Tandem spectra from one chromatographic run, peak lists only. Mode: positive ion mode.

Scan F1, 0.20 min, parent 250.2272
84.0802 5
100.1080 4
123.0752 7
124.0816 65
165.1201 6
166.1268 96
167.1122 3
167.1494 6
208.0965 6
208.1732 100
215.1243 4
232.1564 4
233.0523 5

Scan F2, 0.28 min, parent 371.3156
59.0603 100
111.0381 6
128.9440 6
128.9540 5
129.0495 8
309.0132 5

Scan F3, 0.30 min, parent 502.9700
87.0458 5
89.0631 10
103.0355 5
133.0871 22
177.1108 23
195.1203 3
283.1699 8
287.1412 4
327.1927 4
331.1746 4
341.1827 2
371.2307 18
375.2014 7
415.2409 9
459.2633 18
485.9412 19
491.9548 8
497.2931 57
502.9677 100

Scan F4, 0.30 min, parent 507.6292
87.0463 14
89.0606 11
103.0365 27
133.0838 18
245.1381 12
429.2368 21
496.2777 79
501.9583 100
502.2953 6

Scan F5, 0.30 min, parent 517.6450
87.0440 9
89.0621 22
103.0412 5
131.0686 10
133.0845 36
137.0598 7
155.0674 6
175.0899 5
177.1118 29
195.1223 8
235.1195 4
239.1467 6
263.1456 6
265.1653 20
283.1658 8
289.1549 5
313.1520 15
327.1932 5
341.1840 12
357.2040 5
385.2021 6
415.2612 19
446.2584 6
459.2762 15
506.2895 75
508.8247 16
511.9691 100
512.3065 24

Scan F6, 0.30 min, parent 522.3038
89.0634 7
103.0439 3
133.0843 12
133.0955 4
155.0683 3
177.1038 12
243.1203 2
327.2003 8
459.2910 8
510.9616 16
511.2982 5
516.6247 50
516.9577 13
522.3048 100

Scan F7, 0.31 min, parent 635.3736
89.0606 9
131.0730 2
133.0860 17
177.1117 9
195.1197 3
221.1383 3
239.1490 7
283.1756 5
287.1479 3
327.2044 3
331.1777 3
371.2261 5
375.1970 4
385.2073 3
415.2563 4
419.2245 4
503.3013 2
603.8573 3
618.0223 3
618.3455 16
622.3662 5
623.6921 10
626.6216 8
626.8599 45
629.3723 13
629.7034 4
630.8805 10
635.3713 100

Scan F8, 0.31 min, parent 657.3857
89.0609 4
103.0393 2
133.0867 8
177.1109 5
239.1465 2
243.1231 2
283.1752 3
287.1506 2
327.1991 3
331.1762 2
371.2294 2
375.1973 1
385.2065 2
415.2484 2
432.2788 1
459.2838 2
463.2457 2
503.3011 2
631.3500 2
639.8684 2
640.3583 12
644.3781 2
648.6305 3
648.8664 43
649.3638 1
652.8909 6
653.3999 2
657.3837 100

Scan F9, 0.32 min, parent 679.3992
89.0616 5
131.0700 2
133.0860 11
177.1110 6
195.1198 2
239.1490 5
243.1242 2
283.1732 5
287.1487 2
327.2025 3
371.2229 3
375.1982 2
415.2588 3
419.2267 3
459.2823 2
463.2452 2
662.0433 6
662.3757 11
667.7220 8
668.0617 3
670.6503 2
670.8848 35
673.3978 14
673.7290 6
674.0728 3
674.9100 3
675.3734 3
679.3963 100

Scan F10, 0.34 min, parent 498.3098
87.0411 12
89.0589 43
133.0824 44
155.0622 7
175.0956 10
177.1041 24
195.1135 9
199.0875 7
219.1201 7
221.1327 12
239.1424 17
243.1082 11
283.1648 24
287.1345 9
327.1857 18
371.2107 18
415.2252 8
415.2453 20
419.2120 12
432.2657 18
459.2607 7
459.2785 8
481.2675 62
486.9434 100
487.2769 24
489.2821 10
492.2633 14
492.9539 18

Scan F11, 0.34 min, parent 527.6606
89.0614 17
133.0877 19
155.0703 3
177.1120 9
239.1560 7
243.1221 10
283.1670 5
287.1502 3
371.2279 4
415.2481 3
459.2861 10
460.2766 10
463.2478 3
476.3099 3
481.2936 3
486.9557 3
497.2580 6
499.2254 3
503.2922 13
510.3014 3
516.3086 28
516.6525 9
521.2628 4
521.5916 7
521.9240 5
521.9866 51
522.3206 11
527.6592 100

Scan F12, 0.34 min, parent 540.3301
87.0453 5
89.0608 11
133.0855 15
155.0661 4
177.1107 6
195.1229 5
199.0997 4
219.1249 3
239.1414 3
243.1255 4
283.1778 8
287.1471 5
327.1905 3
327.2096 4
371.2243 5
375.1984 4
415.2576 6
459.2806 4
479.2726 3
523.3000 59
523.8083 4
531.8177 70
540.3289 100

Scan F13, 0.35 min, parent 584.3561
89.0608 4
112.8929 3
133.0864 5
177.1164 3
195.1216 3
239.1464 5
283.1731 4
287.1486 3
327.1960 3
331.1728 4
371.2306 4
415.2673 3
486.2101 2
486.7330 4
567.3265 27
575.8405 59
584.3530 100

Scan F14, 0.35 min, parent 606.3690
89.0602 9
112.8962 4
133.0875 8
177.1140 8
195.1213 6
283.1781 7
287.1519 4
557.2313 3
567.3412 8
573.2802 4
589.3416 32
597.8549 69
600.3655 6
606.3707 100

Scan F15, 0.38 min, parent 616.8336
112.8983 4
114.8926 3
133.0885 3
136.9419 4
177.1108 3
234.9197 4
262.7585 3
264.7496 4
268.8311 5
270.8288 5
272.8238 3
277.0989 4
286.7993 3
292.8760 3
338.6859 5
360.7324 4
409.1875 11
420.6888 4
453.2008 3
453.2222 5
474.6526 3
497.2289 8
518.6572 12
518.6770 3
541.2712 9
556.7078 4
608.3235 54
616.8301 100

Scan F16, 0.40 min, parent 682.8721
112.8955 2
114.8920 2
133.0857 2
177.1099 2
277.0986 3
294.8769 3
308.8485 2
321.1414 2
332.8994 2
375.2076 2
453.2165 4
486.7575 2
497.2330 9
541.2604 6
584.6671 3
584.7188 3
584.7772 4
585.2644 3
608.3351 2
622.6459 2
622.7092 2
623.2606 2
629.3234 2
669.3479 3
673.7790 2
673.8071 2
674.3618 35
682.8698 100

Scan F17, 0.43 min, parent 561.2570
136.9332 2
136.9778 3
218.9436 2
305.1069 5
305.1217 1
351.1028 4
555.2733 12
561.2584 100

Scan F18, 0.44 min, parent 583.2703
176.8844 2
425.1418 11
485.0933 8
485.1881 1
583.2637 100

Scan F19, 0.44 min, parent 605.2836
425.1357 100
605.2836 63

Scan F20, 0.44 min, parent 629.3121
133.0837 2
175.0962 1
177.1097 1
425.1417 10
427.1455 2
620.3644 14
629.3101 100

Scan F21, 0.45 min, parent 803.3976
417.1959 7
425.1420 5
427.1324 3
803.4058 100

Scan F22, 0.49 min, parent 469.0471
112.8951 90
114.8901 61
138.9415 100

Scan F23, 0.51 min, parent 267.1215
67.0547 12
69.0368 61
93.0715 36
98.9836 29
111.0462 8
121.0670 100
142.0919 9
147.0675 27
267.1252 36

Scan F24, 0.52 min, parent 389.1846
77.0429 1
79.0574 3
105.0688 29
106.0746 27
107.0792 16
112.8958 4
122.0612 1
122.0737 1
283.1072 2
291.0765 7
389.1818 100

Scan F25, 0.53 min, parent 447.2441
59.0691 17
105.0730 26
129.0531 17
133.0646 84
279.1152 37
289.0858 100
290.0948 63
297.1251 25
388.1781 72
429.1687 30
429.1897 76
430.2053 61

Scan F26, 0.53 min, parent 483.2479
69.0481 19
97.0737 3
97.0787 4
119.0862 14
135.0816 4
409.1645 12
410.0580 4
415.2152 39
425.1377 67
483.2482 100

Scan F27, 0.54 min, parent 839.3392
425.1345 28
453.1661 100
839.3356 18

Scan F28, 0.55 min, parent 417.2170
91.0568 2
119.0847 64
120.0886 42
121.0915 12
133.0632 2
135.0815 4
136.0820 5
417.2175 100

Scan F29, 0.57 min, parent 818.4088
119.0852 11
281.1375 6
387.1787 27
404.2058 14
415.2105 100
432.2358 55
818.4078 31

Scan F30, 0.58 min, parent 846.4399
119.0853 12
135.0800 3
281.1379 6
415.2108 100
432.2375 43
846.4406 20

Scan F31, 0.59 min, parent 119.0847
51.0270 7
59.0577 7
60.0526 7
65.0401 16
77.0420 25
78.0496 8
79.0559 3
91.0553 41
102.0926 5
103.0526 4
104.0645 14
115.0525 9
117.0704 11
119.0863 100

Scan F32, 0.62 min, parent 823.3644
409.1612 14
437.1920 100
823.3683 24

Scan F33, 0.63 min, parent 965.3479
453.1672 100
551.0764 14
551.1286 16
551.1474 19
905.3446 14
929.2943 4
965.3410 42

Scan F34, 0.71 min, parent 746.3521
119.0862 10
135.0818 3
281.1386 4
415.2101 100
432.2367 42
438.1991 3
454.1666 3
746.3535 8

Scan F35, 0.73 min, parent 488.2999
59.0672 1
74.0995 20
102.1287 4
119.0838 11
135.0782 2
281.1339 1
411.1864 3
415.1968 2
415.2151 2
443.1862 3
443.2124 7
488.2935 100

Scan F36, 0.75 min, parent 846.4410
119.0855 10
281.1371 6
415.2108 100
432.2373 28
846.4418 14

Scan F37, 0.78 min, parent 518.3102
88.1107 5
104.0722 4
104.1071 3
119.0846 57
132.1378 4
133.0776 3
135.0748 12
165.0761 7
281.1358 19
415.2084 100
437.1943 6
477.1341 18
501.2776 54
518.3028 100

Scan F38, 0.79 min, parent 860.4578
119.0865 11
133.0978 4
281.1324 7
295.1395 11
415.2178 47
429.2264 100
432.2290 8
432.2388 3
445.2195 3
446.2028 3
446.2515 70
447.1946 5
454.1684 14
456.1648 7
738.1890 4
860.4597 49

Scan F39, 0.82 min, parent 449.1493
163.0142 6
260.9925 9
337.0231 47
393.0845 90
449.1475 100

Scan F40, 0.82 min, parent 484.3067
69.0456 6
88.1126 52
133.0876 3
251.1262 4
484.3062 100

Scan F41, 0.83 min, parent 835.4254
287.1451 5
420.1837 4
421.2156 100
437.1925 64

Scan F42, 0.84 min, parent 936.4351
119.0853 8
281.1369 5
393.0867 8
415.2105 100
432.2344 31
437.1886 6
449.1481 46
505.2171 8
522.2364 21
919.4194 4
936.4388 39

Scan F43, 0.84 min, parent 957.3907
432.2405 4
453.1654 100
487.0982 6
543.1725 15
957.3833 24

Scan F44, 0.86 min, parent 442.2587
74.0975 1
107.0838 2
119.0849 29
135.0819 6
157.1043 4
217.1207 1
247.1280 3
261.1042 2
263.1335 11
382.0773 3
397.1922 17
397.2079 10
442.2577 100

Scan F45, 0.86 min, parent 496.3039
100.1107 19
119.0867 2
437.1745 4
437.1953 11
438.1925 48
438.3735 4
479.2442 16
496.3083 100

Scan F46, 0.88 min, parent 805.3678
391.1884 18
437.1932 100
805.3768 26

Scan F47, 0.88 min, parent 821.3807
407.1809 80
437.1913 100
453.1685 35
821.3856 51

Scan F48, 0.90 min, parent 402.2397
105.0688 4
133.0642 100
171.1161 3
251.1260 68
339.1890 4
367.1954 3
385.1990 23

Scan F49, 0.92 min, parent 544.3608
88.1131 15
129.1041 2
357.1445 2
414.0589 6
438.1890 3
470.0994 1
470.1175 2
471.1182 15
482.0911 1
487.1258 3
488.1098 23
527.1471 2
527.1928 27
544.3582 100

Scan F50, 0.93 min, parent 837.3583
423.1567 100
437.1844 16
438.1904 7
449.1572 7
450.1479 7
453.1622 48
453.1815 28
495.2227 17
793.1537 9
837.3636 30

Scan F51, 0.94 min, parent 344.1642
98.9831 16
105.0363 4
153.0682 5
163.0744 15
164.0792 8
174.9912 17
215.0271 6
250.9988 16
251.0454 11
327.0072 32
327.0787 100

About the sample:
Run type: pooled QC
Method: positive ion mode
Dataset: Metabolomics Workbench ST000675 - GNPS - Effects of rosiglitazone treatment on lipid composition
MassIVE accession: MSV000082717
